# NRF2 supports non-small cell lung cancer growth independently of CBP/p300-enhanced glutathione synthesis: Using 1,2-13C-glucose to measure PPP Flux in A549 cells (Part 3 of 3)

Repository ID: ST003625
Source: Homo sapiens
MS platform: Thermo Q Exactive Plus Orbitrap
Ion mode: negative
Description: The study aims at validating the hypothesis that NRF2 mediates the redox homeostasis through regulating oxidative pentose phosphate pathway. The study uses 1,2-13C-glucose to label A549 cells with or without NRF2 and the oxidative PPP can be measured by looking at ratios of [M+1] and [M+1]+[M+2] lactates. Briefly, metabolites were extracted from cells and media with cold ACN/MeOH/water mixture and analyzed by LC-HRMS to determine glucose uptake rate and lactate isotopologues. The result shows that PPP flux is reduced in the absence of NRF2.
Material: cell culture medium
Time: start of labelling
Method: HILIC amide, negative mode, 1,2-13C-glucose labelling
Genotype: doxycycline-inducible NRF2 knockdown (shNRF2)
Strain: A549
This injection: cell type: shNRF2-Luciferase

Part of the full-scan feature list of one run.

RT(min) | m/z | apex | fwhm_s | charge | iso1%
0.84 | 309.174 | 1.6e5 | 3 | - | -
0.84 | 259.955 | 8.6e4 | 4 | - | -
0.84 | 299.109 | 6.8e4 | 3 | - | -
0.84 | 303.013 | 1.9e5 | 7 | - | -
0.84 | 327.180 | 1.2e5 | 4 | - | -
0.84 | 353.200 | 1.1e5 | 3 | - | -
0.84 | 504.044 | 1.1e5 | 3 | - | -
0.84 | 387.026 | 7.4e4 | 4 | - | -
0.85 | 135.894 | 1.1e5 | 10 | - | -
0.85 | 60.031 | 1.2e5 | 5 | - | -
0.85 | 60.014 | 9.3e4 | 2 | - | -
0.86 | 127.000 | 8.7e5 | 4 | - | -
0.86 | 169.992 | 2.6e5 | 46 | - | -
0.86 | 116.933 | 1.9e5 | 3 | - | -
0.86 | 248.952 | 1.3e5 | 5 | - | -
0.86 | 188.986 | 1.1e5 | 2 | - | -
0.86 | 194.988 | 9.7e4 | 3 | - | -
0.86 | 276.033 | 7.9e4 | 2 | - | -
0.86 | 157.005 | 7.7e4 | 8 | - | -
0.86 | 259.001 | 7.3e4 | 4 | - | -
0.86 | 60.019 | 1.9e5 | 1 | - | -
0.86 | 273.017 | 9.0e4 | 5 | - | -
0.86 | 337.029 | 8.5e4 | 3 | - | -
0.86 | 653.301 | 7.8e4 | 2 | - | -
0.86 | 187.006 | 4.9e5 | 3 | 1 | 15
0.86 | 340.203 | 1.6e5 | 3 | - | -
0.86 | 319.231 | 1.4e5 | 3 | - | -
0.86 | 279.127 | 1.3e5 | 3 | - | -
0.86 | 305.023 | 1.1e5 | 6 | - | -
0.86 | 305.010 | 1.1e5 | 6 | - | -
0.86 | 422.066 | 9.3e4 | 3 | - | -
0.86 | 159.102 | 6.9e4 | 5 | - | -
0.86 | 341.160 | 6.8e4 | 2 | - | -
0.87 | 172.991 | 1.5e5 | 3 | - | -
0.87 | 96.959 | 9.7e4 | 4 | - | -
0.87 | 266.078 | 8.3e4 | 3 | - | -
0.87 | 100.932 | 3.8e5 | 3 | - | -
0.87 | 249.096 | 3.0e5 | 3 | - | -
0.87 | 321.174 | 3.0e5 | 3 | 1 | 18
0.87 | 305.216 | 2.0e5 | 3 | - | -
0.87 | 60.019 | 1.9e5 | 2 | - | -
0.87 | 601.534 | 1.7e5 | 4 | 1 | 38
0.88 | 158.975 | 4.2e5 | 2 | - | -
0.88 | 115.920 | 1.1e5 | 6 | - | -
0.88 | 226.995 | 8.4e4 | 3 | - | -
0.88 | 116.929 | 8.3e4 | 4 | - | -
0.88 | 299.149 | 8.0e4 | 3 | - | -
0.88 | 159.975 | 6.7e4 | 2 | - | -
0.88 | 281.143 | 1.3e5 | 3 | - | -
0.88 | 183.004 | 8.4e4 | 3 | - | -
0.88 | 79.956 | 7.4e4 | 3 | - | -
0.88 | 162.981 | 7.2e4 | 4 | - | -
0.89 | 250.144 | 3.3e5 | 3 | - | -
0.89 | 471.943 | 1.8e5 | 8 | - | -
0.89 | 369.878 | 9.4e4 | 3 | - | -
0.89 | 291.007 | 8.5e4 | 5 | - | -
0.89 | 146.986 | 7.9e4 | 2 | - | -
0.89 | 565.348 | 2.2e5 | 3 | 1 | 23
0.89 | 291.200 | 9.7e4 | 3 | - | -
0.90 | 248.846 | 5.1e5 | 10 | - | -
0.90 | 697.318 | 2.3e5 | 3 | - | -
0.90 | 137.966 | 1.8e5 | 3 | - | -
0.90 | 200.998 | 1.3e5 | 5 | - | -
0.90 | 431.139 | 1.0e5 | 3 | - | -
0.90 | 655.123 | 7.8e4 | 1 | - | -
0.90 | 545.457 | 7.5e4 | 2 | - | -
0.90 | 519.406 | 3.6e5 | 3 | 1 | 40
0.90 | 376.286 | 2.3e5 | 3 | - | -
0.90 | 248.998 | 9.2e4 | 2 | - | -
0.90 | 595.101 | 9.1e4 | 3 | - | -
0.90 | 413.854 | 7.1e4 | 3 | - | -
0.91 | 529.463 | 8.5e5 | 2 | 1 | 40
0.91 | 681.297 | 4.8e5 | 2 | 1 | 28
0.91 | 192.883 | 3.8e5 | 4 | - | -
0.91 | 698.287 | 2.3e5 | 3 | - | -
0.91 | 533.421 | 2.2e5 | 2 | 1 | 31
0.91 | 257.939 | 2.1e5 | 4 | - | -
0.91 | 605.479 | 1.8e5 | 2 | - | -
0.91 | 489.395 | 1.5e5 | 3 | 1 | 40
0.91 | 377.282 | 1.2e5 | 3 | - | -
0.91 | 415.853 | 9.3e4 | 3 | - | -
0.91 | 199.849 | 9.3e4 | 4 | - | -
0.91 | 508.282 | 8.5e4 | 2 | - | -
0.91 | 564.344 | 4.9e5 | 3 | - | -
0.91 | 359.296 | 3.9e5 | 3 | 1 | 28
0.91 | 190.883 | 3.8e5 | 4 | - | -
0.91 | 146.907 | 3.5e5 | 4 | - | -
0.91 | 349.251 | 2.9e5 | 2 | - | -
0.91 | 213.963 | 2.2e5 | 4 | - | -
0.91 | 678.297 | 2.1e5 | 3 | - | -
0.91 | 148.906 | 1.6e5 | 5 | - | -
0.91 | 280.945 | 1.6e5 | 3 | - | -
0.91 | 253.075 | 1.5e5 | 5 | - | -
0.91 | 516.406 | 1.5e5 | 2 | - | -
0.91 | 447.134 | 1.5e5 | 3 | - | -
0.91 | 595.542 | 1.5e5 | 3 | 1 | 44
0.91 | 144.991 | 1.4e5 | 3 | - | -
0.91 | 325.311 | 1.3e5 | 3 | - | -
0.91 | 77.258 | 1.3e5 | 2 | - | -
0.91 | 248.994 | 1.2e5 | 3 | - | -
0.91 | 417.338 | 1.1e5 | 2 | - | -
0.91 | 241.010 | 9.9e4 | 7 | - | -
0.91 | 269.212 | 9.0e4 | 5 | - | -
0.91 | 346.177 | 8.4e4 | 3 | - | -
0.91 | 593.122 | 7.1e4 | 2 | - | -
0.91 | 409.244 | 3.2e5 | 3 | - | -
0.91 | 479.374 | 2.8e5 | 3 | 1 | 27
0.91 | 253.092 | 1.5e5 | 3 | - | -
0.91 | 367.358 | 1.4e5 | 3 | - | -
0.91 | 226.061 | 1.3e5 | 3 | - | -
0.91 | 92.994 | 1.0e5 | 4 | - | -
0.91 | 471.384 | 8.8e4 | 2 | - | -
0.91 | 461.116 | 8.4e4 | 2 | - | -
0.91 | 259.936 | 8.2e4 | 3 | - | -
0.91 | 238.941 | 8.0e4 | 2 | - | -
0.91 | 623.573 | 7.6e4 | 2 | - | -
0.91 | 137.985 | 7.2e4 | 5 | - | -
0.92 | 445.085 | 1.1e5 | 3 | - | -
0.92 | 353.343 | 1.1e5 | 3 | - | -
0.92 | 155.873 | 1.1e5 | 4 | - | -
0.92 | 241.181 | 8.7e4 | 5 | - | -
0.92 | 131.070 | 8.3e4 | 6 | - | -
0.92 | 671.268 | 7.6e4 | 2 | - | -
0.93 | 225.062 | 1.2e6 | 4 | 1 | 5
0.93 | 339.327 | 7.5e5 | 3 | 1 | 28
0.93 | 149.008 | 6.0e5 | 4 | - | -
0.93 | 343.170 | 4.6e5 | 3 | - | -
0.93 | 351.185 | 3.8e5 | 2 | - | -
0.93 | 527.235 | 3.6e5 | 3 | 1 | 39
0.93 | 167.836 | 2.3e5 | 10 | - | -
0.93 | 388.816 | 2.2e5 | 2 | - | -
0.93 | 354.855 | 1.7e5 | 3 | - | -
0.93 | 511.276 | 1.7e5 | 3 | - | -
0.93 | 386.819 | 1.7e5 | 2 | - | -
0.93 | 61.019 | 1.4e5 | 2 | - | -
0.93 | 337.311 | 1.1e5 | 3 | - | -
0.93 | 423.312 | 1.1e5 | 2 | - | -
0.93 | 699.291 | 9.9e4 | 3 | - | -
0.93 | 410.246 | 9.8e4 | 1 | - | -
0.93 | 321.220 | 9.1e4 | 2 | - | -
0.93 | 209.154 | 7.6e4 | 4 | - | -
0.93 | 128.009 | 7.5e4 | 4 | - | -
0.93 | 341.270 | 7.5e4 | 3 | - | -
0.93 | 185.081 | 7.3e4 | 5 | - | -
0.93 | 311.296 | 1.1e6 | 3 | - | -
0.93 | 166.040 | 8.2e5 | 4 | - | -
0.93 | 521.083 | 3.5e5 | 4 | 1 | 50
0.93 | 169.833 | 2.6e5 | 9 | - | -
0.93 | 352.858 | 2.1e5 | 2 | - | -
0.93 | 390.813 | 1.7e5 | 2 | - | -
0.93 | 513.220 | 1.7e5 | 3 | 1 | 40
0.93 | 264.161 | 1.4e5 | 3 | - | -
0.93 | 255.026 | 1.2e5 | 2 | - | -
0.93 | 363.185 | 1.2e5 | 2 | - | -
0.93 | 176.997 | 1.2e5 | 2 | - | -
0.93 | 655.422 | 1.0e5 | 3 | - | -
0.93 | 384.822 | 9.2e4 | 2 | - | -
0.94 | 388.156 | 7.5e5 | 3 | 1 | 27
0.94 | 235.064 | 3.3e5 | 3 | - | -
0.94 | 197.154 | 1.4e5 | 4 | - | -
0.94 | 381.029 | 9.1e4 | 2 | - | -
0.94 | 239.129 | 5.8e5 | 3 | - | -
0.94 | 241.039 | 4.1e5 | 3 | - | -
0.94 | 421.299 | 2.3e5 | 4 | - | -
0.94 | 74.989 | 2.3e5 | 4 | - | -
0.94 | 173.117 | 1.6e5 | 5 | - | -
0.94 | 419.051 | 1.3e5 | 2 | - | -
0.94 | 110.035 | 1.2e5 | 15 | - | -
0.94 | 391.074 | 1.1e5 | 1 | - | -
0.94 | 428.873 | 1.0e5 | 2 | - | -
0.94 | 263.165 | 9.2e4 | 4 | - | -
0.94 | 433.103 | 8.0e4 | 2 | - | -
0.94 | 242.176 | 1.2e6 | 3 | 1 | 16
0.94 | 233.154 | 6.5e5 | 3 | 1 | 18
0.94 | 329.270 | 5.7e5 | 3 | 1 | 16
0.94 | 390.240 | 4.8e5 | 3 | - | -
0.94 | 259.813 | 3.3e5 | 3 | - | -
0.94 | 369.301 | 2.8e5 | 3 | - | -
0.94 | 326.270 | 2.5e5 | 3 | - | -
0.94 | 312.299 | 2.4e5 | 4 | - | -
0.94 | 567.536 | 2.3e5 | 3 | - | -
0.94 | 337.187 | 2.3e5 | 2 | - | -
0.94 | 381.241 | 2.0e5 | 3 | - | -
0.94 | 343.285 | 2.0e5 | 2 | - | -
0.94 | 433.066 | 1.9e5 | 4 | - | -
0.94 | 399.323 | 1.9e5 | 3 | - | -
0.94 | 270.995 | 1.8e5 | 2 | - | -
0.94 | 366.271 | 1.8e5 | 3 | - | -
0.94 | 221.154 | 1.7e5 | 2 | - | -
0.94 | 581.049 | 1.6e5 | 5 | - | -
0.94 | 403.289 | 1.5e5 | 4 | - | -
0.94 | 437.273 | 1.3e5 | 3 | - | -
0.94 | 195.138 | 1.1e5 | 4 | - | -
0.95 | 126.904 | 1.0e6 | 3 | - | -
0.95 | 68.994 | 6.7e5 | 3 | - | -
0.95 | 376.252 | 5.6e5 | 3 | - | -
0.95 | 297.280 | 4.8e5 | 3 | - | -
0.95 | 93.000 | 3.9e5 | 3 | - | -
0.95 | 277.166 | 3.1e5 | 3 | - | -
0.95 | 70.816 | 3.1e5 | 3 | - | -
